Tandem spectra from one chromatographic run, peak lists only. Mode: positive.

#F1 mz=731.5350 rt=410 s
89.0593 4
133.0851 7
177.1131 3
255.2325 100
256.2356 18
257.2368 1
299.2556 1
507.2794 3
713.5059 13
714.5081 5
715.5110 1
731.5356 36

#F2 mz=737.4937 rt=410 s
507.2782 1
735.4872 100
737.4937 10

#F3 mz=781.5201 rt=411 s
779.3741 1
779.5135 100
781.5190 11

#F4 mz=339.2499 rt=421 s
109.1054 6
115.0761 7
131.0707 6
137.9638 8
169.1186 6
187.0190 9
187.9316 6
198.1679 6
231.0730 6
279.2306 8
339.2549 100

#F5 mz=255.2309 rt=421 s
88.0769 63
111.1036 43
115.0753 37
138.9090 40
177.1131 27
214.2531 100
215.2510 27
218.1969 28
226.8615 58
237.1734 70

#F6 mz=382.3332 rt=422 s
99.9708 9
100.0755 100
133.0981 13
169.0736 19
180.1826 22
183.1135 10
187.1452 10
195.1160 12
227.1946 11
339.2164 10
380.2209 14
380.3528 18
382.3383 35

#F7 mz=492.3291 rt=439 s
109.1003 4
133.0857 7
171.1406 7
175.0934 3
177.1132 7
188.1013 6
232.1339 4
240.2410 4
254.1435 3
283.2632 100
284.2671 23
285.2736 4
289.1670 5
297.2407 4
319.2384 3
460.3559 4
465.3745 4
490.3772 7

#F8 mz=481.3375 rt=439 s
85.1002 5
87.0435 6
89.0581 42
95.0828 5
130.0830 4
133.0849 46
155.0998 6
177.1109 14
178.1183 5
199.1215 9
221.1351 6
239.2404 6
265.1630 6
283.2618 100
284.2635 23
285.2667 6
362.2228 7
479.3414 5

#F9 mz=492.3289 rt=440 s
85.1006 7
89.0588 8
133.0863 6
135.1069 2
166.0939 4
177.1087 5
188.1004 4
210.1148 4
239.2363 3
256.2356 2
283.1689 3
283.2629 100
284.2678 25
285.2680 2
297.2470 3
377.2186 3
435.3113 2
489.3454 3

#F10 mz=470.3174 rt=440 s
89.0588 10
121.0649 5
133.0873 11
166.0611 5
166.1610 5
188.1001 7
239.2360 13
241.2432 6
274.1816 5
283.2627 100
284.2678 11
297.2569 6
307.7210 6
377.2066 8
399.2091 5
468.3091 7
468.3677 5
470.3228 10

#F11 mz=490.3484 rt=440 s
95.0854 4
103.0432 3
109.0993 3
133.0846 6
155.1010 3
177.1109 5
199.0917 4
199.1170 4
239.2329 4
283.2636 100
284.2650 24
373.7124 4
415.3442 3
422.2430 5
481.2601 3
487.3233 4
488.2858 6
488.8058 8

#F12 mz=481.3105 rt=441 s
85.1002 3
87.0438 3
89.0590 17
109.1010 4
124.0808 3
131.0665 3
133.0863 24
175.0924 2
177.1121 10
219.1304 2
221.1354 3
239.2375 4
283.1783 3
283.2639 100
284.2650 16
285.2712 2
470.3104 3
481.3089 87

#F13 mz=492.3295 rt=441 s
89.0591 6
109.0983 6
122.8842 3
133.0839 11
144.0807 4
177.1127 4
188.1064 4
221.2268 5
254.1422 4
283.2162 4
283.2629 100
284.2671 26
293.2574 3
309.1859 3
421.2331 3
457.2730 4
481.2553 3
490.3806 3

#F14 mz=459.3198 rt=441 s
83.0839 3
87.0432 4
89.0592 20
95.0843 3
108.0720 2
124.0877 6
131.0695 2
133.0849 17
165.0902 4
177.1116 19
221.1363 3
265.1336 2
283.1654 2
283.2624 100
284.2682 21
285.2661 5
441.3208 2
457.3547 3

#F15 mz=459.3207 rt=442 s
87.0430 5
89.0582 27
102.0671 4
111.0740 2
124.0795 3
133.0865 28
177.1120 13
199.1156 2
221.1436 4
222.1411 3
239.2358 4
283.2620 100
284.2692 17
310.3113 2
442.3382 2
456.7968 2
457.2838 2
457.3416 4

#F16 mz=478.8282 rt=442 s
83.0799 5
89.0574 17
98.9811 4
133.0846 12
146.0966 4
149.0960 5
171.1394 6
177.1120 10
179.1772 5
199.1702 7
239.2379 5
276.1542 7
283.2646 100
284.2619 9
344.7436 5
470.8233 6
472.4862 5
476.3522 7

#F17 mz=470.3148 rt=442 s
83.0813 4
89.0582 10
95.0853 7
107.0744 4
109.0987 3
123.1140 4
131.0724 4
133.0861 6
159.0859 4
188.1038 8
239.2349 10
240.2396 4
283.2635 100
284.2666 27
285.2745 4
467.3126 5
468.4056 4
470.3176 25

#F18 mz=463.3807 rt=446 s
149.0970 14
163.1129 5
165.0915 64
166.0952 4
176.0791 3
177.0910 6
187.1464 3
191.1088 5
204.1123 3
205.1193 11
205.1985 3
217.1245 4
409.3444 3
427.3582 100
428.3603 23
429.3607 7
439.6978 3
445.3695 3

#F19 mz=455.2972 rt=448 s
89.0582 5
121.1013 8
124.0745 6
172.9802 7
185.0977 9
199.2538 6
219.1790 5
285.2431 12
309.2872 9
334.2755 9
395.3129 5
406.1151 8
431.1041 5
439.3201 6
453.3205 19
455.2962 100

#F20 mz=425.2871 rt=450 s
115.1086 5
129.0555 3
163.1413 4
172.0860 2
179.0706 2
193.1987 2
199.1527 4
205.1238 2
210.1228 3
229.1055 3
238.0694 2
255.2142 2
291.8425 3
322.3033 2
351.2918 3
377.3305 2
423.3703 4
425.2910 100

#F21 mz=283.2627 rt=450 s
83.0833 4
89.0577 2
95.0866 1
123.1209 1
133.0836 4
181.1695 2
204.0618 1
227.2000 3
228.2408 2
242.2584 2
242.2828 1
259.8870 3
281.7517 1
283.2641 100

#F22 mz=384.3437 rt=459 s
83.0820 13
85.1010 6
99.0574 6
114.0895 17
121.0954 7
135.1156 6
156.1444 5
169.0465 6
184.1726 10
193.1952 6
219.2121 6
274.7321 6
321.3190 14
322.3125 7
338.2738 8
338.3424 100
339.3466 24
382.4428 15

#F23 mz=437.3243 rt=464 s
98.9817 16
107.0834 2
119.0842 1
147.0607 1
179.1814 2
217.1967 1
227.1900 1
231.1260 2
298.6763 2
303.2297 1
319.1466 2
366.0402 2
381.0974 1
386.0574 2
418.2931 1
429.7711 1
434.3658 1
437.3259 100

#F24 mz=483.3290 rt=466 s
102.0791 16
133.1072 20
135.1199 10
169.1575 11
177.1192 15
187.8888 10
195.1383 10
207.1335 15
227.1088 10
261.9210 10
304.9618 10
351.1749 10
361.2973 15
423.1815 12
429.7038 14
460.9802 17
481.2638 22
481.3499 100

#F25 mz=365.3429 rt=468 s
109.0482 6
109.1008 100
110.1040 20
130.0900 10
135.1202 10
137.1304 8
149.1291 9
164.1096 6
184.1693 12
256.1715 7
281.2274 5
347.2395 8
347.2823 8
363.1590 6
363.3276 5

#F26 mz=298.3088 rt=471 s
84.0822 15
85.0598 17
123.1125 21
144.1042 13
182.1591 24
233.2388 37
241.1947 14
243.2089 17
253.1408 16
256.2633 100
257.2575 21
258.2420 28
263.1646 25
279.2291 22
282.0988 19
295.8294 21

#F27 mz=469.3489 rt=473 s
83.0440 5
85.0654 4
85.0981 4
89.0620 5
126.0245 7
133.0901 5
151.1452 7
171.1384 16
195.1457 7
299.2502 5
311.2966 8
312.2974 7
395.3308 4
466.3000 9
466.5460 10
467.3035 5
467.5334 6
469.3499 100

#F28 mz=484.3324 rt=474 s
89.0601 13
117.0886 5
133.0852 9
144.0773 2
166.0913 6
177.1132 3
210.1201 5
215.9473 3
232.1293 4
243.1751 3
267.2701 6
311.2938 100
312.2978 21
321.2433 4
333.1866 3
351.1977 4
383.0563 3
481.2804 4

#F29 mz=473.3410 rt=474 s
87.0455 5
89.0580 20
95.0848 6
102.0670 5
109.0999 4
117.0863 4
123.1147 7
133.0848 36
134.0919 4
171.1410 7
175.1412 4
177.1093 10
221.1306 4
265.1653 4
267.2686 4
311.2944 100
312.2996 26
471.3239 4

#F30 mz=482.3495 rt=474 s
81.0660 4
89.0580 9
97.1012 7
117.0662 3
123.1108 4
133.0860 9
140.0814 3
177.1113 5
188.2029 3
189.1055 3
210.1283 3
267.2634 4
310.3163 3
311.2943 100
312.2985 18
463.3998 3
465.2677 4
480.4217 3

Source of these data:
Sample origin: Homo sapiens
MS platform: maXis impact HD
Material: stool (fecal swab)
Method: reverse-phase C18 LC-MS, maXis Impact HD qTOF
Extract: 90% ethanol-water
Study: American Gut Phase 1 - Metabolomics
